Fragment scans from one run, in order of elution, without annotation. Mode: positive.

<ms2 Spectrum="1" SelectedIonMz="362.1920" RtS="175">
<mz>137.0572 144.0794 161.0511 179.0677 205.1570 247.1090 251.0445 265.0593 265.1699 287.0877 292.0363 304.1483 309.0561 362.1921</mz>
<relInt>3.8 6.0 3.8 4.2 4.6 3.8 3.4 4.0 3.2 4.8 6.7 3.9 3.2 100.0</relInt>
</ms2>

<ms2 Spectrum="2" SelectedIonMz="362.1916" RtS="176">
<mz>133.0901 144.0731 161.0631 179.0659 246.1301 258.1056 265.0743 281.1769 299.1779 307.0471 308.9987 325.0536 354.1493 362.1934</mz>
<relInt>6.8 4.9 5.2 5.2 4.9 4.7 4.9 7.8 4.1 5.9 4.6 4.7 4.7 100.0</relInt>
</ms2>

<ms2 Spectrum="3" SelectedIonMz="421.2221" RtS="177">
<mz>82.0308 145.0526 167.0756 177.1144 187.0711 205.0887 217.0877 235.0951 265.1117 330.1210 418.7147 419.1637 419.2188 421.2233</mz>
<relInt>3.5 3.7 4.1 5.5 4.3 9.7 5.9 5.5 5.5 3.9 6.4 5.8 6.1 100.0</relInt>
</ms2>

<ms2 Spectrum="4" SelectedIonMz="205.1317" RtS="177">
<mz>124.0543 126.0422 145.1067 146.9940 162.1013 173.0562 178.1203 193.0898 194.0798 196.1297 198.9966 205.1329</mz>
<relInt>7.1 2.7 3.2 3.2 4.7 3.2 17.7 4.5 4.0 3.2 3.0 100.0</relInt>
</ms2>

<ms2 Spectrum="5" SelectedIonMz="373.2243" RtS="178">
<mz>109.1019 119.0511 135.1130 137.0970 145.0475 151.1168 175.1522 187.0391 193.1591 211.1693 212.1775 330.7140 341.0129 349.0128</mz>
<relInt>13.7 7.0 14.3 7.6 7.2 8.4 9.3 6.3 33.8 100.0 28.3 9.3 6.5 11.4</relInt>
</ms2>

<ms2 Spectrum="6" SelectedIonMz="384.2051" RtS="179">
<mz>79.0223 89.0593 164.0789 168.9871 177.1148 187.0283 188.1145 237.0761 268.0467 268.0992 318.9083 323.1840 324.1055 384.2034</mz>
<relInt>3.3 3.3 3.8 3.5 3.6 5.1 3.6 3.6 4.4 5.4 3.6 5.6 4.2 100.0</relInt>
</ms2>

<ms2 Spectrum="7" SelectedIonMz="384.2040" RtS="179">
<mz>89.0580 119.0856 125.0553 133.0835 177.0856 203.1310 205.1316 209.9118 227.1052 243.2590 264.1183 289.0802 382.1953 384.2044</mz>
<relInt>3.5 3.6 4.4 4.1 4.0 3.9 6.6 3.9 4.0 4.4 4.0 4.8 5.6 100.0</relInt>
</ms2>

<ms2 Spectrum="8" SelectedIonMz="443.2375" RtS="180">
<mz>97.0635 101.0582 221.0737 241.1066 249.0462 259.0285 269.1569 287.1246 349.1227 358.0488 369.7169 432.2433 440.2310 443.2351</mz>
<relInt>5.2 5.2 7.8 5.7 5.3 5.2 5.2 5.3 5.0 5.5 5.3 10.7 4.9 100.0</relInt>
</ms2>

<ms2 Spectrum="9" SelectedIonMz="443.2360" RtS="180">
<mz>89.0588 133.0874 207.0185 251.0548 285.1204 292.1530 305.1566 309.1174 431.1270 432.2368 440.2286 440.7278 441.2028 443.2351</mz>
<relInt>5.6 3.4 2.9 3.5 2.9 3.7 3.1 3.4 3.7 5.5 6.1 14.5 3.4 100.0</relInt>
</ms2>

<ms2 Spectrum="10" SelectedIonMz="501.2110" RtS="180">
<mz>137.9960 139.0530 147.0805 149.0112 197.0624 224.1324 257.0991 270.0673 272.0220 280.1474 423.1803 426.1112 499.1501 501.2079</mz>
<relInt>8.5 12.7 7.6 7.9 9.1 10.0 10.6 7.9 12.7 8.2 9.1 8.2 15.1 100.0</relInt>
</ms2>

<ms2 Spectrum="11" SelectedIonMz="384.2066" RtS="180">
<mz>89.0597 129.0663 181.0869 187.0757 205.1020 205.1347 217.0792 219.8216 261.1520 267.0476 286.1720 313.1577 381.1741 384.2052</mz>
<relInt>8.2 6.6 9.4 7.3 8.0 8.2 8.9 6.8 6.8 7.5 6.8 7.1 7.5 100.0</relInt>
</ms2>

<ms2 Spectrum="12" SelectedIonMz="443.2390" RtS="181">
<mz>89.0581 163.0491 194.1091 220.0320 235.1386 237.1131 254.0457 282.9786 287.1181 325.1062 401.2207 440.7316 441.7288 443.2386</mz>
<relInt>8.9 6.9 7.1 7.3 7.8 10.8 6.4 6.4 7.3 8.9 8.9 11.9 6.9 100.0</relInt>
</ms2>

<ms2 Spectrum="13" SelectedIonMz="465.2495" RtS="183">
<mz>150.0818 194.1111 204.1402 245.8896 366.0084 421.1570 448.2617 454.2632 455.7375 462.2381 462.7401 462.7807 463.2327 465.2491</mz>
<relInt>3.7 3.6 3.4 3.5 3.5 4.3 3.7 6.8 3.5 16.7 6.5 6.0 5.1 100.0</relInt>
</ms2>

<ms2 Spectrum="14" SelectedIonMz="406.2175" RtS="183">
<mz>89.0639 133.0847 151.0373 161.0923 169.0917 171.0500 188.0792 188.1028 313.1079 322.1198 339.0699 393.9576 403.7186 406.2179</mz>
<relInt>15.2 7.6 5.7 5.3 7.1 5.1 5.1 8.3 4.8 7.1 5.1 5.3 5.7 100.0</relInt>
</ms2>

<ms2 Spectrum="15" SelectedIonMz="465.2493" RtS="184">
<mz>133.0832 163.0358 187.0278 221.1496 291.0266 319.0004 331.0744 369.0181 379.0745 384.1810 454.2719 462.2446 462.7420 465.2482</mz>
<relInt>7.1 3.7 4.8 3.7 3.7 4.2 4.1 4.1 3.8 4.0 9.1 12.4 13.6 100.0</relInt>
</ms2>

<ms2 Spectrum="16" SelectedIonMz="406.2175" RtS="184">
<mz>89.0624 158.0482 210.1141 215.1255 217.0553 237.0866 249.1473 266.0989 277.1573 297.0830 362.0889 373.6942 387.0963 406.2170</mz>
<relInt>7.7 7.0 14.2 6.7 7.9 6.0 7.2 5.8 7.2 5.5 5.8 5.8 6.7 100.0</relInt>
</ms2>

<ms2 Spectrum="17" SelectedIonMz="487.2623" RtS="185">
<mz>133.0883 144.0843 149.1008 247.1345 357.1304 395.0100 428.1395 431.0251 446.0344 476.2716 484.2541 484.7538 485.2487 487.2625</mz>
<relInt>3.6 2.6 2.6 3.5 2.7 3.2 2.6 3.2 2.9 11.1 11.0 9.7 6.2 100.0</relInt>
</ms2>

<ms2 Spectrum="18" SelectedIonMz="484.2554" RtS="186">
<mz>89.0568 133.0887 194.9078 203.1204 236.9911 315.0090 346.1633 361.0767 364.0634 436.7287 440.2366 476.2773 481.2746 484.2584</mz>
<relInt>12.6 27.7 12.6 12.6 15.5 13.1 14.6 12.6 17.5 12.6 13.6 30.6 17.0 100.0</relInt>
</ms2>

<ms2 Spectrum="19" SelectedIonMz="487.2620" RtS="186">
<mz>89.0613 146.9977 249.9668 321.1350 343.0334 411.1278 429.2371 468.7205 470.2738 476.2748 484.2560 484.7555 485.2987 487.2641</mz>
<relInt>9.6 3.5 3.5 5.2 4.8 4.5 3.7 4.8 4.4 4.6 14.9 3.9 5.2 100.0</relInt>
</ms2>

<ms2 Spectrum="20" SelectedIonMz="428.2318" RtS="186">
<mz>166.0872 173.0333 177.1218 190.0448 191.0408 195.0596 256.9360 297.0527 313.1141 403.1152 403.7022 425.7389 426.2082 428.2344</mz>
<relInt>6.8 7.0 7.0 10.7 10.9 6.8 8.6 6.8 8.8 7.3 7.5 10.1 7.3 100.0</relInt>
</ms2>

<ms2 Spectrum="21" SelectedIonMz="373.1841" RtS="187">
<mz>163.0725 215.0450 217.0930 221.0838 242.1581 249.0845 256.9424 327.9842 330.1850 338.0030 339.0060 341.1744 349.0109 373.1821</mz>
<relInt>5.4 6.7 7.1 6.1 6.1 7.1 6.3 6.3 9.6 5.6 5.4 6.9 6.1 100.0</relInt>
</ms2>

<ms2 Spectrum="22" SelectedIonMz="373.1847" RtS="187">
<mz>162.0234 176.9331 233.0698 259.0868 275.1602 278.9266 320.0601 328.6977 348.0040 349.0071 352.1520 360.0246 371.1671 373.1849</mz>
<relInt>5.9 4.5 4.8 5.0 4.4 5.1 4.1 4.5 6.8 9.1 4.5 4.1 4.4 100.0</relInt>
</ms2>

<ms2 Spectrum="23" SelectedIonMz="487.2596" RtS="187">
<mz>89.0576 101.0589 109.0057 133.0839 161.1006 177.1139 229.0723 279.1196 284.1166 364.0910 372.1313 449.1658 461.5155 487.2593</mz>
<relInt>7.8 12.8 10.4 9.6 9.3 11.6 7.8 10.1 8.1 9.9 8.1 8.1 7.8 100.0</relInt>
</ms2>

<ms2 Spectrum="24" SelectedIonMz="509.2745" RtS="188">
<mz>189.1164 247.0881 287.0565 331.1114 418.0635 437.2299 449.2361 477.6520 498.2862 498.7752 506.2666 506.7666 507.2667 509.2758</mz>
<relInt>4.3 5.3 5.3 4.6 5.4 5.3 5.8 5.0 9.3 4.3 20.7 8.5 8.5 100.0</relInt>
</ms2>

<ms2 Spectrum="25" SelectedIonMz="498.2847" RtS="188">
<mz>89.0604 108.0682 133.0882 147.0816 233.1423 252.0613 266.9885 313.0965 337.1426 393.2055 405.2182 425.7564 450.2166 498.2796</mz>
<relInt>94.3 45.7 100.0 41.4 45.7 50.0 41.4 44.3 41.4 44.3 45.7 45.7 41.4 51.4</relInt>
</ms2>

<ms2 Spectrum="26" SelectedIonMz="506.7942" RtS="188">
<mz>89.0611 133.0852 183.0593 237.0635 251.0851 326.1721 387.1954 409.2070 430.0602 441.1086 443.1912 450.0252 487.2855 499.2718</mz>
<relInt>56.0 64.0 56.0 60.0 54.0 52.0 62.0 100.0 54.0 52.0 52.0 52.0 72.0 56.0</relInt>
</ms2>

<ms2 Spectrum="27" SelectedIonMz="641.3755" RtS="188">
<mz>201.0327 285.9571 286.0448 307.1016 311.1874 347.1638 348.0577 368.0004 401.1393 450.0797 459.2283 530.5377 558.6481 641.3685</mz>
<relInt>8.6 8.9 8.3 10.4 8.3 9.5 12.2 10.1 8.9 8.6 8.6 11.9 9.8 100.0</relInt>
</ms2>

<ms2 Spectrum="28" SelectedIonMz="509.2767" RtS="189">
<mz>89.0638 188.0159 208.0840 287.0610 295.1866 316.0978 484.2455 498.2841 499.7800 506.2653 506.6558 506.7652 507.1561 509.2722</mz>
<relInt>7.7 6.0 4.6 4.4 4.6 4.4 4.2 5.3 4.4 15.2 4.9 5.5 5.3 100.0</relInt>
</ms2>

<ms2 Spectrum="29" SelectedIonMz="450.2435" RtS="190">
<mz>171.0186 188.1066 193.0916 198.0963 209.0385 215.0433 223.1316 246.1398 321.0520 330.0148 349.0936 366.6504 447.7377 450.2464</mz>
<relInt>7.0 8.0 6.3 7.8 6.8 7.5 6.8 7.5 8.5 7.5 6.3 8.0 8.7 100.0</relInt>
</ms2>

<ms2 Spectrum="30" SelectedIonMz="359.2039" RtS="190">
<mz>132.9004 185.0342 211.1245 248.0769 258.1057 277.1153 279.9836 289.0657 290.0951 297.0336 305.1153 307.1370 342.1313 359.2072</mz>
<relInt>7.5 9.4 8.6 9.4 7.5 7.8 9.2 8.1 7.2 7.8 9.4 7.5 8.1 100.0</relInt>
</ms2>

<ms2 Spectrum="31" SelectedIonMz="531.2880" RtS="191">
<mz>172.0877 187.1008 207.0222 255.0857 270.0664 275.0731 305.1523 393.2129 430.2076 514.2872 520.3064 528.2826 528.7749 531.2928</mz>
<relInt>8.7 6.7 10.5 10.3 6.7 6.7 7.7 9.5 8.7 6.7 13.1 20.3 21.3 100.0</relInt>
</ms2>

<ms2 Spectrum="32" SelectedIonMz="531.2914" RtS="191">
<mz>172.0914 189.0860 275.1584 365.1971 449.1424 452.7452 473.2718 490.1424 495.2738 520.7917 528.2830 528.7883 529.1799 531.2883</mz>
<relInt>4.5 4.5 4.9 4.4 4.4 4.4 5.3 4.5 4.9 6.6 20.1 5.9 5.2 100.0</relInt>
</ms2>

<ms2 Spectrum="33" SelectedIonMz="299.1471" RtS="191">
<mz>81.0721 97.1044 111.0833 163.0762 173.9892 174.0668 195.1019 221.0529 267.1794 273.1040 279.1379 280.0225 281.1373 299.1476</mz>
<relInt>5.9 8.1 6.1 5.9 9.5 8.1 11.1 5.9 5.9 7.5 9.7 6.4 7.2 100.0</relInt>
</ms2>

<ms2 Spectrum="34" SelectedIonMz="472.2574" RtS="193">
<mz>133.0836 204.0821 223.0506 237.0706 265.1056 276.1711 284.0072 324.9939 339.0866 363.0475 417.2187 426.9747 469.2413 472.2585</mz>
<relInt>6.5 5.7 5.1 5.1 4.5 6.5 4.5 5.5 8.0 4.7 5.9 4.7 11.9 100.0</relInt>
</ms2>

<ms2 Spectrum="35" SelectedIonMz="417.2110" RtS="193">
<mz>131.0030 202.1046 243.1221 283.1351 287.9512 288.1266 297.8307 303.1258 313.1580 314.9536 315.1082 370.8585 399.0189 417.2087</mz>
<relInt>6.8 5.9 6.1 5.9 8.0 5.9 7.8 6.8 7.3 7.1 6.1 8.7 5.9 100.0</relInt>
</ms2>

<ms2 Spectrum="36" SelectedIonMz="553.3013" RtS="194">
<mz>87.0488 241.0246 295.1519 382.1387 407.0628 438.6589 495.0832 498.8120 543.3191 545.9821 550.2903 550.8056 551.2960 553.3004</mz>
<relInt>8.8 10.1 9.4 11.5 10.1 13.5 10.8 16.2 9.4 12.8 12.5 11.1 18.5 100.0</relInt>
</ms2>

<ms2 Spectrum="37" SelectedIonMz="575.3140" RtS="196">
<mz>178.1193 194.0216 279.9446 309.1333 374.1561 418.4841 453.2171 453.8789 510.1945 517.0655 550.7957 572.2999 573.3115 575.3123</mz>
<relInt>9.2 9.8 8.8 11.5 9.5 8.8 10.2 18.0 12.2 12.5 9.8 15.3 22.0 100.0</relInt>
</ms2>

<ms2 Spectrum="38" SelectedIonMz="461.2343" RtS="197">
<mz>103.0783 135.0790 233.1091 256.9317 301.1234 315.1439 369.4568 389.7072 413.0617 415.2331 417.1984 459.1668 459.2094 461.2344</mz>
<relInt>8.9 6.6 5.4 6.6 5.6 9.6 6.6 7.5 8.0 8.4 7.7 5.6 20.6 100.0</relInt>
</ms2>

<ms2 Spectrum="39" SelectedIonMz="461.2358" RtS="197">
<mz>126.0288 167.9692 177.0875 191.0677 283.1267 288.0069 319.2027 384.1874 403.1402 420.1263 443.1190 459.2251 459.2709 461.2352</mz>
<relInt>4.8 4.9 5.1 5.9 5.2 5.7 4.9 5.7 5.2 4.8 4.9 6.7 7.4 100.0</relInt>
</ms2>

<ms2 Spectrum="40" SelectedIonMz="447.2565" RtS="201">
<mz>169.1213 205.1379 231.0629 237.1121 278.0337 380.0808 387.2006 389.0121 390.2952 409.2127 429.2158 430.2156 445.2254 447.2566</mz>
<relInt>6.1 6.3 5.7 6.1 6.3 6.5 6.5 9.1 6.3 7.3 10.7 12.5 7.7 100.0</relInt>
</ms2>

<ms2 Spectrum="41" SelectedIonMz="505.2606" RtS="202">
<mz>112.9900 120.0218 181.0631 188.0957 245.1647 317.1250 333.0387 459.7679 469.1171 494.7007 502.2243 503.2211 503.2723 505.2634</mz>
<relInt>8.5 7.9 9.8 8.2 9.1 7.6 8.8 9.1 7.9 8.8 9.1 10.1 14.0 100.0</relInt>
</ms2>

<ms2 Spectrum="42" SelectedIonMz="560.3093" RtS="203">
<mz>137.1044 193.1010 244.9970 253.9428 272.0433 288.0419 374.0902 394.7077 397.0967 404.8187 435.0792 469.1292 558.3386 560.3112</mz>
<relInt>9.1 7.9 8.9 8.9 7.6 7.9 8.9 7.9 9.1 7.9 7.6 8.4 8.6 100.0</relInt>
</ms2>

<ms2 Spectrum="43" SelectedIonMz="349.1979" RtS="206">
<mz>133.0671 145.1018 150.9991 194.0447 195.0648 223.0152 251.0818 255.1762 257.0123 285.0804 308.1307 311.0992 347.1447 349.2014</mz>
<relInt>10.6 10.0 9.7 6.9 8.2 10.9 10.6 6.9 6.9 8.2 7.3 9.7 10.0 100.0</relInt>
</ms2>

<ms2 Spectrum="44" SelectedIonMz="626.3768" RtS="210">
<mz>177.1126 247.9317 540.0139 541.0099 622.0436 623.0314 624.0302</mz>
<relInt>5.2 7.6 4.8 10.2 6.0 100.0 28.5</relInt>
</ms2>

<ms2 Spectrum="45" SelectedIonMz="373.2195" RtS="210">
<mz>81.0680 137.0966 174.0850 191.0862 194.0525 202.9761 238.9404 249.0309 319.0039 338.9917 349.0999 349.9944 371.2202 373.2217</mz>
<relInt>10.1 8.7 11.7 9.4 11.7 9.4 9.4 9.4 11.7 9.4 8.4 8.4 15.8 100.0</relInt>
</ms2>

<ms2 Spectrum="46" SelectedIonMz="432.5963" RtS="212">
<mz>85.0628 133.0894 137.1199 155.0999 161.0579 193.0688 271.0807 273.0672 280.0420 283.1722 294.0558 315.1135 322.1143 403.2192</mz>
<relInt>80.5 78.1 80.5 65.8 73.2 65.8 78.1 63.4 70.7 75.6 68.3 100.0 65.8 85.4</relInt>
</ms2>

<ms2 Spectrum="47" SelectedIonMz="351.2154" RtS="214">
<mz>114.9534 156.1144 167.1425 182.9950 187.1144 212.9519 219.1393 222.0767 256.0514 319.0182 326.1067 327.0525 349.1975 351.2168</mz>
<relInt>4.9 4.4 4.6 5.6 4.9 5.4 5.6 4.6 6.1 6.8 5.1 4.9 17.0 100.0</relInt>
</ms2>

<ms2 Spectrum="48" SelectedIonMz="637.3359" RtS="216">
<mz>179.0430 326.1356 405.1087 423.0511 438.0833 443.1211 487.0456 539.0833 589.1777 602.0457 607.1331 635.3327 635.3779 637.3377</mz>
<relInt>7.0 8.5 6.2 5.9 5.3 11.0 5.1 7.0 5.5 8.1 10.8 7.0 10.0 100.0</relInt>
</ms2>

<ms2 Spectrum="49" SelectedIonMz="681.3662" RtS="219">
<mz>165.0149 365.1588 367.2217 389.0555 433.1575 447.0022 455.1234 507.1451 510.1346 514.1788 526.9979 528.5275 604.2080 681.3687</mz>
<relInt>8.7 8.1 9.6 10.5 12.0 10.5 7.5 11.7 7.5 7.8 7.8 7.5 8.4 100.0</relInt>
</ms2>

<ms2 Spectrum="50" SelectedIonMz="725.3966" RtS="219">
<mz>165.0834 181.0437 311.9672 320.0352 476.3149 537.2853 544.6161 567.0598 568.2328 626.1748 666.2917 705.2133 723.3230 725.3958</mz>
<relInt>5.9 6.4 5.9 7.0 6.2 6.4 6.4 8.8 6.6 6.6 5.9 6.4 5.9 100.0</relInt>
</ms2>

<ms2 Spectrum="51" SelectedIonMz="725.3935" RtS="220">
<mz>332.0531 348.0099 370.1396 382.0173 427.1133 509.8849 525.1680 537.2859 562.6240 622.0538 649.5925 692.0528 722.3861 725.3988</mz>
<relInt>5.0 4.7 4.7 6.1 6.1 6.1 4.8 7.3 5.7 9.1 5.0 5.4 5.4 100.0</relInt>
</ms2>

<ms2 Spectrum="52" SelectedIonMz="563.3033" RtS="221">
<mz>216.1304 251.1631 263.1345 367.0037 377.0815 447.2154 475.7518 497.2039 508.4998 518.6080 542.6901 542.9664 561.2935 563.3063</mz>
<relInt>1.8 1.8 1.6 1.8 1.9 1.8 1.9 2.2 1.8 1.8 3.0 2.4 1.7 100.0</relInt>
</ms2>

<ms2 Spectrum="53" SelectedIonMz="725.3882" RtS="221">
<mz>160.1212 280.0833 281.1010 284.9863 285.9885 320.0698 323.0413 391.1813 397.0602 533.5434 591.1744 602.0233 618.3870 725.3911</mz>
<relInt>6.6 6.3 7.0 6.3 6.1 6.6 6.1 7.5 8.9 5.9 7.7 6.1 6.1 100.0</relInt>
</ms2>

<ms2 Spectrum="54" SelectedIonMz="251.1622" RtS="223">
<mz>93.0696 105.0674 125.9955 132.9566 139.1123 161.1327 162.9882 165.0071 165.0555 211.0673 233.1645 234.1784 251.1651</mz>
<relInt>2.0 2.8 3.7 2.1 2.8 1.8 3.0 2.1 4.1 2.2 2.2 2.2 100.0</relInt>
</ms2>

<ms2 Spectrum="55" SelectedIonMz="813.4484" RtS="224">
<mz>194.1125 215.1345 217.0731 320.1788 342.0273 382.1401 439.0530 524.3362 617.0702 622.4456 626.6083 643.3591 708.9884 813.4429</mz>
<relInt>5.3 5.3 6.2 7.3 5.8 5.3 6.7 7.8 8.5 5.3 5.8 5.6 6.0 100.0</relInt>
</ms2>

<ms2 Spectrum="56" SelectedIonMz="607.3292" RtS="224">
<mz>202.0513 211.0772 259.1127 337.1409 342.9730 433.6721 495.1992 558.0861 584.2595 593.2206 595.9946 605.2607 605.3180 607.3311</mz>
<relInt>5.3 4.3 4.3 3.9 4.2 7.7 5.3 4.3 5.9 5.1 4.3 5.3 6.4 100.0</relInt>
</ms2>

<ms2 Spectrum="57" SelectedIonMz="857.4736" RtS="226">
<mz>263.0873 278.1038 320.8830 379.0649 438.8739 506.9756 519.1619 604.6347 606.9706 607.1447 661.9906 710.9885 814.4391 857.4686</mz>
<relInt>5.9 4.6 5.9 5.5 9.1 5.3 5.5 8.2 5.1 4.6 4.8 4.8 5.1 100.0</relInt>
</ms2>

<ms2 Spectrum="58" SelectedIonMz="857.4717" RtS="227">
<mz>237.1117 239.0866 390.9884 420.9088 447.0181 531.2250 548.6984 656.0577 666.3096 688.3566 702.0251 769.2405 800.1767 857.4702</mz>
<relInt>6.6 5.6 7.2 5.3 6.0 6.4 6.8 6.0 5.8 5.8 7.4 7.6 5.3 100.0</relInt>
</ms2>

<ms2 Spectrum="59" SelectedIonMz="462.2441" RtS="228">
<mz>130.0661 137.0616 215.1273 269.1387 321.1666 371.1371 373.9412 442.2502 442.7489 444.2536 449.2300 459.2522 460.2536 462.2438</mz>
<relInt>6.3 6.6 8.0 5.2 7.2 5.5 6.0 8.3 6.3 6.4 6.1 15.3 11.2 100.0</relInt>
</ms2>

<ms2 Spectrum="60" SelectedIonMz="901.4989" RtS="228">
<mz>359.1138 370.0194 372.7679 409.1927 438.9832 448.0869 460.5263 481.0595 523.5436 548.1842 715.1557 791.2225 792.3256 901.4965</mz>
<relInt>4.6 5.4 5.2 4.6 5.4 4.6 4.6 5.0 5.0 4.8 4.4 5.8 5.0 100.0</relInt>
</ms2>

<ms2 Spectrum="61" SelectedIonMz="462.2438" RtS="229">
<mz>215.1248 234.1297 235.7966 346.0529 365.1271 412.3791 442.7432 448.2419 453.2638 459.2523 459.7431 460.2272 460.2638 462.2451</mz>
<relInt>17.6 10.6 9.8 10.8 9.5 11.1 10.0 10.0 15.7 52.8 19.8 10.8 28.2 100.0</relInt>
</ms2>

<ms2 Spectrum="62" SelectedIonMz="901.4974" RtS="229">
<mz>215.1282 244.1069 333.0208 375.9956 466.0678 503.9643 575.7995 605.1796 768.8235 770.5831 798.5696 831.4642 899.4857 901.4979</mz>
<relInt>6.7 6.2 6.2 6.4 7.6 6.4 6.7 6.4 6.2 7.1 8.3 7.6 6.7 100.0</relInt>
</ms2>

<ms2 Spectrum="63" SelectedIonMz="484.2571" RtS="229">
<mz>89.0615 130.0589 132.9855 188.7791 215.1015 259.1297 265.0206 351.0892 436.5345 442.7561 460.1681 464.2547 481.2474 484.2580</mz>
<relInt>9.6 9.9 11.2 10.9 9.9 9.9 10.6 10.2 10.6 12.4 11.2 17.7 17.7 100.0</relInt>
</ms2>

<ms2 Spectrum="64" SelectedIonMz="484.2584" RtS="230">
<mz>215.1254 240.1192 275.1300 310.1731 346.9893 388.2160 422.9618 442.2588 464.2558 464.7514 481.2522 481.7580 482.2561 484.2603</mz>
<relInt>11.3 5.5 6.1 5.7 5.5 5.9 6.5 5.7 8.0 5.7 45.6 9.7 9.7 100.0</relInt>
</ms2>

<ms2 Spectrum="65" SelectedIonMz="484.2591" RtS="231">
<mz>89.0614 95.0909 121.0764 209.1262 398.2229 399.2582 402.1893 464.2870 464.7537 481.2727 481.3091 481.7562 482.2284 484.2587</mz>
<relInt>10.4 9.0 6.2 6.8 6.4 6.4 9.6 9.6 9.0 9.2 7.0 15.6 11.6 100.0</relInt>
</ms2>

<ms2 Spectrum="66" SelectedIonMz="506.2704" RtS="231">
<mz>133.0865 172.0774 219.1270 251.0822 269.1382 277.0999 348.1213 490.2969 503.2510 503.2886 503.7883 504.2388 504.2865 506.2684</mz>
<relInt>11.2 7.3 7.1 7.7 13.0 7.9 6.9 7.5 9.0 26.7 10.4 20.2 19.8 100.0</relInt>
</ms2>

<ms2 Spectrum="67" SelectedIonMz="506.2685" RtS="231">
<mz>159.0847 202.0888 215.1297 239.1564 286.1386 375.2220 409.1470 437.0529 486.7821 503.2767 503.7590 504.2761 504.7640 506.2711</mz>
<relInt>7.3 6.7 12.7 8.1 8.3 6.9 6.7 6.7 15.8 26.0 9.0 12.9 9.0 100.0</relInt>
</ms2>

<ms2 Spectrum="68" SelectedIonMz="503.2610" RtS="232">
<mz>133.0901 177.0425 215.1278 226.1664 279.1243 291.1610 340.0661 398.7213 399.2923 401.0387 443.2143 465.1783 473.0661 487.1590</mz>
<relInt>51.7 34.5 100.0 33.3 39.1 39.1 33.3 40.2 39.1 42.5 52.9 37.9 35.6 37.9</relInt>
</ms2>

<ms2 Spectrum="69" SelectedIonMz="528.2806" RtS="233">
<mz>124.0801 152.0418 215.1411 313.1155 361.1774 411.1473 440.7162 508.2949 508.7897 509.3063 525.2717 525.7877 526.2626 528.2827</mz>
<relInt>4.2 4.3 5.4 4.4 5.5 4.8 4.3 6.0 9.4 7.8 17.9 11.6 4.2 100.0</relInt>
</ms2>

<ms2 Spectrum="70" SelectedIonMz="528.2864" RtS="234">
<mz>89.0607 125.1004 127.0779 177.1181 215.1274 287.1115 321.1360 374.0397 420.0644 525.2798 525.7746 526.2481 526.3108 528.2847</mz>
<relInt>13.2 9.1 9.1 9.5 31.6 8.5 8.7 8.5 10.7 16.8 16.8 8.5 8.5 100.0</relInt>
</ms2>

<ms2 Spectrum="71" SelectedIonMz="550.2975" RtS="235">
<mz>215.1264 270.9598 347.2212 358.0311 437.2263 455.5207 494.9456 499.4263 525.2540 539.8140 547.2978 547.7919 548.3088 550.2945</mz>
<relInt>9.1 4.1 4.1 4.0 4.0 5.4 4.0 4.1 6.0 5.3 17.8 7.8 10.5 100.0</relInt>
</ms2>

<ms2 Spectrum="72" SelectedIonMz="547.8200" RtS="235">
<mz>89.0593 175.1037 215.1220 220.8932 273.0667 277.1039 327.1512 365.0430 365.9974 416.0504 509.2166 530.2831 545.2977 546.2536</mz>
<relInt>35.6 39.1 100.0 33.3 32.2 37.9 32.2 37.9 44.8 33.3 32.2 43.7 43.7 42.5</relInt>
</ms2>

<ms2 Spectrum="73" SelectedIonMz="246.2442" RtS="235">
<mz>153.0259 153.0693 153.0945 172.0153 202.2086 227.1838 228.2094 228.2344 246.2430</mz>
<relInt>5.3 7.6 6.1 7.1 6.1 16.7 6.1 13.1 100.0</relInt>
</ms2>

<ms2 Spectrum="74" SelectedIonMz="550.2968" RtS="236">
<mz>133.0864 177.1112 215.1288 233.1224 347.2082 504.8791 541.3223 542.3272 547.2932 547.7981 548.0532 548.1946 548.2866 550.2953</mz>
<relInt>11.8 11.9 18.8 8.5 8.8 6.4 6.5 6.2 25.2 11.3 8.5 6.2 6.5 100.0</relInt>
</ms2>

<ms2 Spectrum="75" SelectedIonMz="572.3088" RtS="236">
<mz>125.1008 183.0585 215.1238 345.1884 349.0613 393.0555 400.2834 475.7571 499.7099 556.2805 569.2698 569.3063 570.3674 572.3085</mz>
<relInt>14.4 10.1 9.5 16.0 10.7 10.4 9.2 11.0 10.7 9.8 14.7 14.4 12.6 100.0</relInt>
</ms2>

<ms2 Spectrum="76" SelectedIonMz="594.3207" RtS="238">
<mz>133.0896 197.1170 215.1244 328.0851 386.8631 486.1289 501.8753 508.6674 543.1219 576.2194 591.3239 591.8063 592.3329 594.3240</mz>
<relInt>7.9 12.7 17.4 7.6 7.9 8.6 8.3 9.3 7.4 7.2 30.1 13.0 20.4 100.0</relInt>
</ms2>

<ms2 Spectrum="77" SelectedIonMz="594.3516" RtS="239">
<mz>89.0602 133.0831 153.0942 199.1308 215.1270 327.1984 484.9722 495.0110 499.7818 547.3779 574.8301 591.3103 592.3336 592.8195</mz>
<relInt>26.2 45.4 22.7 34.7 55.3 22.0 25.5 23.4 27.0 24.1 25.5 100.0 61.7 31.9</relInt>
</ms2>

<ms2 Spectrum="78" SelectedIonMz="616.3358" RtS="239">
<mz>223.9256 245.9312 246.9236 247.9341 267.9416 274.9318 287.9480 289.9501 331.9511 477.9888 540.0047 558.0182 613.3177 616.3345</mz>
<relInt>20.8 38.2 33.2 53.4 33.2 33.5 32.0 19.6 18.6 25.1 38.8 25.1 22.7 100.0</relInt>
</ms2>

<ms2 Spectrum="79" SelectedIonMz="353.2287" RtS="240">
<mz>99.9869 149.0939 182.1251 184.0442 188.1267 196.0598 219.1415 230.9331 235.0798 299.0146 305.1418 317.0083 351.2123 353.2286</mz>
<relInt>13.6 8.6 10.3 11.0 11.0 11.0 9.6 11.6 9.6 9.3 8.3 8.6 15.0 100.0</relInt>
</ms2>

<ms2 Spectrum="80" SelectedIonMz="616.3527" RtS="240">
<mz>182.9718 225.9319 232.9207 245.9387 247.9313 269.9381 289.9468 290.9274 351.9669 415.9771 475.9885 477.9843 540.0074 613.8280</mz>
<relInt>63.7 69.4 50.0 100.0 69.4 73.4 58.9 93.6 54.9 51.6 52.4 68.6 76.6 50.8</relInt>
</ms2>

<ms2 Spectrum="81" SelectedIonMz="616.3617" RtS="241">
<mz>245.9390 246.9179 247.9302 254.9225 267.9429 287.9485 289.9502 311.9470 331.9518 333.9477 393.9750 475.9996 540.0121 558.0175</mz>
<relInt>81.2 54.4 40.6 45.0 47.5 78.8 49.4 33.7 51.3 40.6 85.6 38.7 100.0 45.6</relInt>
</ms2>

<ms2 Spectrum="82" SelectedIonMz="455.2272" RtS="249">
<mz>155.0248 181.0205 215.1150 241.9425 246.0712 302.9779 323.1279 328.1249 352.3932 357.1013 375.1595 399.2036 443.0913 455.2273</mz>
<relInt>10.6 7.9 7.6 8.2 9.7 9.1 8.2 8.2 10.6 8.8 9.4 9.7 7.9 100.0</relInt>
</ms2>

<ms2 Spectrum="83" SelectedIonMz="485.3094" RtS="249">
<mz>97.0583 143.0930 154.0213 163.1113 328.1937 391.9489 401.0731 413.2181 441.1404 442.9149 477.7687 482.2042 483.2563 485.3078</mz>
<relInt>8.0 8.6 10.5 9.1 9.1 11.3 8.8 8.3 8.6 9.1 9.1 8.3 12.4 100.0</relInt>
</ms2>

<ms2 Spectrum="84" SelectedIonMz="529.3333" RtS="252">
<mz>143.1124 184.0782 210.1297 226.9770 248.9370 330.0748 371.1372 395.0193 424.1350 493.1723 499.6562 509.2193 527.2905 529.3348</mz>
<relInt>7.6 7.0 6.5 7.0 6.3 6.5 7.2 7.6 7.4 13.5 6.5 7.2 12.2 100.0</relInt>
</ms2>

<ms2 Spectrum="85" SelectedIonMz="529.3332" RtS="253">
<mz>91.0778 125.0081 202.1179 212.1416 213.0529 233.0755 263.1626 429.2296 443.0431 450.0582 463.2907 480.4232 488.6671 529.3362</mz>
<relInt>7.9 7.9 7.9 8.5 7.9 7.6 9.7 7.9 8.2 8.2 8.8 8.2 7.9 100.0</relInt>
</ms2>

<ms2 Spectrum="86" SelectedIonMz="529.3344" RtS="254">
<mz>133.0890 161.1292 173.0840 175.0285 213.1103 245.1390 272.0414 301.1949 303.1129 342.1300 447.4840 486.1901 527.3090 529.3328</mz>
<relInt>6.5 6.7 8.5 6.7 6.1 7.2 6.5 7.0 7.9 7.2 7.9 7.2 13.0 100.0</relInt>
</ms2>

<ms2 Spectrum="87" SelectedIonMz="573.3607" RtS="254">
<mz>121.0759 133.1004 187.1324 227.9244 233.1046 273.1505 437.0646 465.2200 493.1467 535.7882 570.2950 571.3248 571.3661 573.3641</mz>
<relInt>11.0 10.0 8.7 16.5 9.1 14.6 9.4 10.7 9.1 13.3 10.0 14.2 10.0 100.0</relInt>
</ms2>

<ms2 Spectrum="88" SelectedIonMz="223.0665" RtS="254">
<mz>176.9706 200.0015 208.0377 209.0137 210.0131</mz>
<relInt>47.7 65.9 100.0 61.4 81.8</relInt>
</ms2>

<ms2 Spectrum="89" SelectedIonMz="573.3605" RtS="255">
<mz>173.1193 249.1200 302.9936 345.1056 373.1054 374.1656 430.8456 459.1975 483.9451 493.3472 498.1483 571.3041 571.3643 573.3604</mz>
<relInt>7.5 7.3 5.5 7.1 6.1 6.3 7.3 6.1 5.9 7.1 6.7 9.3 9.5 100.0</relInt>
</ms2>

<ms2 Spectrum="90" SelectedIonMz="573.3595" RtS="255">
<mz>151.0780 202.1075 233.9805 251.0420 259.1615 308.9818 499.0183 525.1808 540.1469 556.6376 566.1264 571.2602 571.3066 573.3623</mz>
<relInt>4.6 6.2 4.9 4.9 4.6 7.0 7.8 4.9 4.9 4.6 6.2 5.8 11.8 100.0</relInt>
</ms2>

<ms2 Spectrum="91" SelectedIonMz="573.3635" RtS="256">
<mz>101.0627 218.0716 293.0534 304.9107 367.0371 375.1892 479.0129 489.0552 520.9972 525.0836 533.1802 540.9249 571.2626 573.3638</mz>
<relInt>9.0 8.7 10.3 8.4 10.3 11.6 9.6 9.0 9.3 8.7 8.7 8.4 8.7 100.0</relInt>
</ms2>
